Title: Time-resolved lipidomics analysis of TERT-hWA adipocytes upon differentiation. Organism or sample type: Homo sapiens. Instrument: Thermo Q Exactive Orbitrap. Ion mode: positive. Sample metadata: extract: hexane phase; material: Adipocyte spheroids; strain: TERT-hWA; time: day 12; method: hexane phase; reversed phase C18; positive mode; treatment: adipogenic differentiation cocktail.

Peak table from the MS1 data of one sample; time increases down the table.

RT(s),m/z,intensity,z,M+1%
1962,922.8007,1.5e5,-,-
1962,708.8212,1.4e5,-,-
1962,875.8089,1.1e5,-,-
1962,943.7966,1.1e5,-,-
1962,977.7884,1.0e5,-,-
1962,1058.7752,7.8e4,-,-
1962,315.0844,6.7e4,-,-
1962,1048.7566,5.3e4,-,-
1962,276.1920,5.2e4,-,-
1962,820.8196,4.9e4,-,-
1962,459.2683,4.2e4,-,-
1965,271.0332,2.2e5,-,-
1965,283.2133,7.0e4,-,-
1965,269.1976,5.7e4,-,-
1965,252.1447,4.7e4,-,-
1968,285.0490,3.3e4,-,-
1968,918.7830,3.2e4,-,-
1968,299.2587,2.8e4,-,-
1971,510.8584,8.5e4,-,-
1971,355.0122,7.1e4,-,-
1971,646.8332,6.0e4,-,-
1971,314.0981,3.9e4,-,-
1971,782.8087,3.7e4,-,-
1971,850.7956,3.5e4,-,-
1971,252.1601,3.0e4,-,-
1971,359.0077,2.6e4,-,-
1971,613.8849,2.1e4,-,-
1971,585.3768,1.6e4,-,-
1973,306.8953,1.0e5,-,-
1973,442.8707,9.9e4,-,-
1973,374.8829,8.6e4,-,-
1973,578.8459,7.2e4,-,-
1973,714.8211,4.4e4,-,-
1973,357.0090,3.9e4,-,-
1973,308.8909,3.6e4,-,-
1973,444.8659,3.6e4,-,-
1973,376.8783,3.4e4,-,-
1973,512.8535,3.1e4,-,-
1973,520.8330,2.7e4,-,-
1973,355.2871,2.5e4,-,-
1973,545.8973,2.3e4,-,-
1973,477.9098,2.3e4,-,-
1973,648.8280,2.3e4,-,-
1973,580.8410,2.3e4,-,-
1973,900.8106,1.9e4,-,-
1973,712.8209,1.7e4,-,-
1973,724.7957,1.7e4,-,-
1973,792.7825,1.5e4,-,-
1976,277.1766,2.9e4,-,-
1976,341.9340,2.3e4,-,-
1976,832.8218,2.2e4,-,-
1976,303.8978,2.1e4,-,-
1976,754.8136,2.0e4,-,-
1976,439.8735,2.0e4,-,-
1976,656.8086,1.9e4,-,-
1976,630.8066,1.9e4,-,-
1976,546.8933,1.8e4,-,-
1976,652.7899,1.7e4,-,-
1976,410.9169,1.7e4,-,-
1976,822.7996,1.7e4,-,-
1976,342.9297,1.7e4,-,-
1976,478.9055,1.6e4,-,-
1976,780.8090,1.5e4,-,-
1976,507.8612,1.4e4,-,-
1976,575.8489,1.3e4,-,-
1976,534.8670,1.2e4,-,-
1976,698.7934,1.2e4,-,-
1979,272.9451,1.5e5,1,14
1979,628.8602,4.4e4,-,-
1979,696.8473,3.8e4,-,-
1979,578.8050,3.3e4,-,-
1979,618.8395,3.1e4,-,-
1979,508.8588,3.0e4,-,-
1979,576.8461,2.7e4,-,-
1979,764.8351,2.5e4,-,-
1979,686.8272,2.4e4,-,-
1979,516.8152,2.3e4,-,-
1979,646.7932,2.2e4,-,-
1979,494.8317,2.0e4,-,-
1979,644.8337,2.0e4,-,-
1979,584.8029,1.7e4,-,-
1979,562.8189,1.7e4,-,-
1979,890.7876,1.7e4,-,-
1979,371.8855,1.4e4,-,-
1979,720.7786,1.3e4,-,-
1979,782.7648,1.2e4,-,-
1979,450.8233,1.0e4,-,-
1982,560.8729,6.0e4,-,-
1982,414.8779,4.9e4,-,-
1982,440.8710,3.4e4,-,-
1982,550.8525,3.3e4,-,-
1982,316.8701,3.1e4,-,-
1982,634.8186,2.7e4,-,-
1982,426.8434,2.6e4,-,-
1982,448.8274,2.2e4,-,-
1982,770.7925,1.7e4,-,-
1982,714.7795,1.7e4,-,-
1982,650.7909,1.4e4,-,-
1982,624.7951,1.3e4,-,-
1982,466.8793,1.3e4,-,-
1982,838.7802,1.2e4,-,-
1982,302.8918,1.0e4,-,-
1982,386.9258,1.0e4,-,-
1982,428.8404,9.8e3,-,-
1982,304.0252,8.5e3,-,-
1984,492.8855,7.9e4,-,-
1984,374.8402,6.8e4,-,-
1984,442.8282,5.6e4,-,-
1984,510.8164,4.5e4,-,-
1984,482.8656,3.9e4,-,-
1984,380.8396,2.6e4,-,-
1984,702.8056,2.3e4,-,-
1984,606.8667,1.7e4,-,-
1984,488.8201,1.7e4,-,-
1984,398.8917,1.3e4,-,-
1984,718.7792,1.2e4,-,-
1984,674.8546,1.1e4,-,-
1984,360.8515,1.0e4,-,-
1984,314.8474,9.3e3,-,-
1984,500.7880,9.2e3,-,-
1987,346.8895,6.6e4,1,15
1987,566.8306,4.3e4,-,-
1987,358.8548,3.2e4,-,-
1987,312.8520,1.9e4,-,-
1987,556.8067,1.5e4,-,-
1987,432.7997,1.5e4,-,-
1987,582.8035,1.5e4,-,-
1987,322.8265,1.4e4,-,-
1987,516.7733,1.4e4,-,-
1987,330.9040,1.2e4,-,-
1987,390.8144,1.0e4,-,-
1987,262.9163,1.0e4,-,-
1987,448.7850,9.8e3,-,-
1987,690.8312,9.5e3,-,-
1987,309.8546,9.1e3,-,-
1987,748.7985,8.4e3,-,-
1987,351.8550,7.6e3,-,-
1990,352.8463,3.8e4,-,-
1990,470.8921,2.8e4,-,-
1990,420.8338,2.1e4,-,-
1990,538.8792,2.1e4,-,-
1990,612.8232,1.6e4,-,-
1990,640.7761,1.4e4,-,-
1990,280.8989,1.4e4,-,-
1990,292.8642,1.2e4,-,-
1990,386.7961,1.2e4,-,-
1990,696.7880,1.1e4,-,-
1990,504.8422,1.1e4,-,-
1990,308.8483,1.1e4,-,-
1990,520.7725,1.0e4,-,-
1990,377.8417,8.5e3,-,-
1990,686.7677,8.3e3,-,-
1992,278.9017,6.2e4,-,-
1992,402.9035,3.7e4,1,28
1992,482.8045,1.3e4,-,-
1992,680.8115,1.1e4,-,-
1992,404.8488,9.1e3,-,-
1992,546.7539,9.0e3,-,-
1992,472.7955,8.7e3,-,-
1995,270.9717,3.3e4,-,-
1995,298.1870,9.2e3,-,-
1998,330.8636,2.5e4,-,-
1998,476.8488,2.5e4,-,-
1998,436.8549,1.2e4,-,-
1998,578.7443,1.1e4,-,-
1998,404.8078,1.1e4,-,-
1998,285.8912,1.1e4,-,-
1998,251.9407,1.0e4,-,-
1998,313.2380,8.8e3,-,-
1998,283.8675,8.0e3,-,-
2001,307.9548,1.5e4,-,-
2001,300.0249,1.2e4,-,-
2001,606.8055,9.6e3,-,-
2001,344.2077,9.5e3,-,-
2001,287.2226,8.1e3,-,-
2001,442.8840,7.7e3,-,-
2001,296.0465,7.6e3,-,-
2003,384.8327,1.1e4,-,-
2003,584.7002,9.7e3,-,-
2003,373.9696,8.8e3,-,-
2003,414.8180,8.5e3,-,-
2003,254.1395,8.4e3,-,-
2003,702.7449,8.1e3,-,-
2003,640.7144,6.5e3,-,-
2006,408.8609,1.7e4,-,-
2006,400.9301,1.4e4,-,-
2006,634.7576,1.4e4,-,-
2006,258.9301,1.2e4,-,-
2006,368.8660,1.0e4,-,-
2006,394.9735,9.6e3,-,-
2006,384.2966,8.0e3,-,-
2006,322.9340,7.3e3,-,-
2006,356.1930,7.2e3,-,-
2009,326.9864,1.5e4,-,-
2009,420.9010,9.7e3,-,-
2009,538.8181,9.1e3,-,-
2009,370.8190,8.6e3,-,-
2014,381.8995,1.7e4,-,-
2014,305.9939,9.9e3,-,-
2014,464.8756,9.8e3,-,-
2014,341.9785,8.7e3,-,-
2014,353.0003,8.4e3,-,-
2017,354.9370,1.1e4,-,-
2017,344.2439,9.7e3,-,-
2017,341.9052,7.8e3,-,-
2020,436.8785,1.5e4,-,-
2020,463.8908,1.1e4,-,-
2020,298.0641,8.6e3,-,-
2020,557.3501,8.6e3,-,-
2020,389.1678,8.4e3,-,-
2023,351.9869,8.0e3,-,-
2023,394.3542,6.9e3,-,-
2023,302.2697,6.8e3,-,-
2025,350.3272,8.5e3,-,-
2028,484.8951,9.8e3,-,-
2028,554.7965,9.6e3,-,-
2028,376.9861,8.2e3,-,-
2028,266.2120,7.5e3,-,-
2028,482.4066,7.1e3,-,-
2028,380.2653,6.8e3,-,-
2031,257.1748,7.9e3,-,-
2034,491.8126,1.0e4,-,-
2034,371.8657,1.0e4,-,-
2034,525.8650,9.1e3,-,-
2034,406.8992,8.5e3,-,-
2034,453.8911,7.7e3,-,-
2036,622.7840,1.1e4,-,-
2036,346.2596,9.7e3,-,-
2036,410.9512,9.5e3,-,-
2036,391.9198,8.7e3,-,-
2036,394.8316,7.6e3,-,-
2036,396.8697,7.4e3,-,-
2039,416.8149,1.1e4,-,-
2039,388.3430,8.3e3,-,-
2039,336.8120,7.5e3,-,-
2042,348.9332,1.3e4,-,-
2042,348.9203,1.2e4,-,-
2042,316.9290,1.2e4,-,-
2042,294.2070,1.0e4,-,-
2042,376.8211,1.0e4,-,-
2042,328.2130,9.4e3,-,-
2042,268.1918,9.0e3,-,-
2042,347.8994,8.7e3,-,-
2042,296.8748,8.6e3,-,-
2044,257.9332,1.1e4,-,-
2044,290.1604,8.4e3,-,-
2044,266.2331,8.3e3,-,-
2047,390.2496,1.2e4,-,-
2047,315.2730,8.5e3,-,-
2047,432.8799,8.4e3,-,-
2053,370.9156,1.2e4,-,-
2053,480.8521,1.1e4,-,-
2053,331.9747,9.2e3,-,-
2053,414.8069,8.6e3,-,-
2055,306.2644,8.5e3,-,-
2055,453.8010,8.2e3,-,-
2055,275.1181,7.5e3,-,-
2058,521.3283,1.2e4,-,-
2058,436.7586,8.9e3,-,-
2058,273.1088,7.8e3,-,-
2061,342.2645,8.9e3,-,-
2063,609.3806,9.5e3,-,-
2063,433.8206,9.4e3,-,-
2063,644.7736,7.7e3,-,-
2066,499.3157,9.7e3,-,-
2066,330.3008,7.8e3,-,-
2069,337.8907,1.0e4,-,-
2069,338.2335,8.5e3,-,-
2069,376.2340,8.4e3,-,-
2069,491.8106,7.6e3,-,-
2072,543.8438,1.2e4,-,-
2072,396.8696,8.1e3,-,-
2072,280.1913,7.5e3,-,-
2074,302.2695,8.1e3,-,-
2083,403.9031,8.3e3,-,-
